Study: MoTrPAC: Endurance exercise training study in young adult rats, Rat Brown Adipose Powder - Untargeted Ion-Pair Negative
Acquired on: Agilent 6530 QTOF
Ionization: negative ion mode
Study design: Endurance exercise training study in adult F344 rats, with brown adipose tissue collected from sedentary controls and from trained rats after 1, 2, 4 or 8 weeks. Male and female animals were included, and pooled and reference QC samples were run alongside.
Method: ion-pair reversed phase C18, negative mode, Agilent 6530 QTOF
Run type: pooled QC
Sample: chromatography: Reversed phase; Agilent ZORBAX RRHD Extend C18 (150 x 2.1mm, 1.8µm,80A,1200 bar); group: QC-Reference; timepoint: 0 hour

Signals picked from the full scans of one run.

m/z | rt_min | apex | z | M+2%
395.972 | 1.66 | 2.1e3 | - | -
236.948 | 1.66 | 2.0e3 | - | -
401.986 | 1.68 | 6.6e3 | - | -
495.945 | 1.68 | 3.1e3 | 1 | 37
577.943 | 1.68 | 2.3e3 | - | -
483.988 | 1.70 | 3.2e3 | - | -
477.973 | 1.70 | 2.9e3 | - | -
565.991 | 1.73 | 2.8e3 | - | -
119.947 | 1.73 | 1.9e3 | - | -
516.958 | 1.75 | 2.1e3 | - | -
501.963 | 1.75 | 2.0e3 | - | -
395.062 | 1.76 | 3.8e3 | - | -
408.006 | 1.76 | 2.6e3 | - | -
571.016 | 1.76 | 2.0e3 | - | -
552.041 | 1.78 | 3.7e3 | 1 | -
311.046 | 1.78 | 3.5e3 | - | -
563.996 | 1.78 | 3.5e3 | - | -
312.050 | 1.78 | 3.3e3 | - | -
263.986 | 1.78 | 2.6e3 | - | -
206.011 | 1.80 | 5.5e3 | - | -
319.077 | 1.80 | 4.6e3 | - | -
375.134 | 1.80 | 3.2e3 | - | -
394.054 | 1.80 | 3.0e3 | - | -
559.069 | 1.80 | 2.6e3 | - | -
430.023 | 1.80 | 2.5e3 | - | -
512.025 | 1.80 | 2.5e3 | 1 | -
413.035 | 1.80 | 2.4e3 | - | -
495.035 | 1.80 | 2.4e3 | - | -
453.030 | 1.80 | 2.0e3 | - | -
506.007 | 1.80 | 1.9e3 | - | -
572.012 | 1.80 | 1.9e3 | - | -
406.009 | 1.81 | 6.0e3 | - | -
324.006 | 1.81 | 4.7e3 | - | -
488.012 | 1.81 | 4.5e3 | - | -
295.041 | 1.81 | 4.1e3 | - | -
477.065 | 1.81 | 3.3e3 | - | -
546.024 | 1.81 | 3.2e3 | - | -
570.012 | 1.81 | 2.8e3 | - | -
393.051 | 1.81 | 2.7e3 | - | -
490.009 | 1.81 | 2.6e3 | - | -
646.000 | 1.81 | 2.6e3 | - | -
469.031 | 1.81 | 2.5e3 | - | -
476.057 | 1.81 | 2.4e3 | - | -
235.063 | 1.81 | 1.9e3 | - | -
470.039 | 1.83 | 6.6e3 | 1 | -
481.992 | 1.83 | 4.3e3 | - | -
233.022 | 1.83 | 3.7e3 | - | -
464.017 | 1.83 | 2.9e3 | - | -
599.966 | 1.83 | 2.4e3 | - | -
663.984 | 1.83 | 1.9e3 | - | -
146.966 | 1.85 | 7.4e3 | - | -
546.015 | 1.86 | 2.3e3 | - | -
409.040 | 1.86 | 2.0e3 | - | -
416.940 | 1.88 | 1.9e3 | - | -
494.943 | 1.90 | 2.2e3 | - | -
516.954 | 1.91 | 4.5e3 | - | -
219.978 | 1.91 | 3.1e3 | - | -
440.966 | 1.91 | 2.0e3 | - | -
218.007 | 1.93 | 3.5e3 | - | -
281.997 | 1.93 | 3.1e3 | - | -
314.873 | 1.93 | 2.2e3 | - | -
400.980 | 1.95 | 4.8e3 | - | -
564.990 | 1.95 | 2.4e3 | - | -
552.888 | 1.95 | 2.2e3 | - | -
652.925 | 1.95 | 2.2e3 | - | -
545.976 | 1.95 | 2.2e3 | - | -
270.942 | 1.95 | 2.0e3 | - | -
505.000 | 1.96 | 3.7e3 | - | -
410.940 | 1.96 | 2.7e3 | - | -
650.933 | 1.96 | 2.4e3 | - | -
476.965 | 1.98 | 5.5e3 | 1 | -
296.900 | 1.98 | 3.4e3 | - | -
627.018 | 1.98 | 3.2e3 | - | -
532.925 | 1.98 | 3.0e3 | - | -
518.951 | 1.98 | 2.6e3 | - | -
338.961 | 1.98 | 2.5e3 | - | -
231.979 | 1.98 | 2.2e3 | - | -
560.975 | 1.98 | 2.1e3 | - | -
696.985 | 1.98 | 2.0e3 | - | -
600.955 | 1.98 | 2.0e3 | - | -
223.020 | 2.00 | 5.4e3 | - | -
720.976 | 2.00 | 4.1e3 | - | -
340.995 | 2.00 | 3.6e3 | - | -
598.957 | 2.00 | 3.6e3 | - | -
632.958 | 2.00 | 3.3e3 | - | -
658.945 | 2.00 | 3.0e3 | - | -
463.975 | 2.00 | 2.4e3 | - | -
587.000 | 2.00 | 2.4e3 | - | -
315.002 | 2.00 | 1.9e3 | - | -
578.947 | 2.00 | 1.9e3 | - | -
498.982 | 2.01 | 5.4e3 | - | -
558.969 | 2.01 | 5.3e3 | - | -
614.924 | 2.01 | 3.4e3 | 1 | -
557.972 | 2.01 | 3.0e3 | - | -
534.923 | 2.01 | 2.7e3 | - | -
614.983 | 2.01 | 2.6e3 | - | -
412.934 | 2.01 | 2.5e3 | - | -
528.005 | 2.01 | 2.4e3 | - | -
321.018 | 2.01 | 2.2e3 | - | -
475.972 | 2.01 | 2.2e3 | - | -
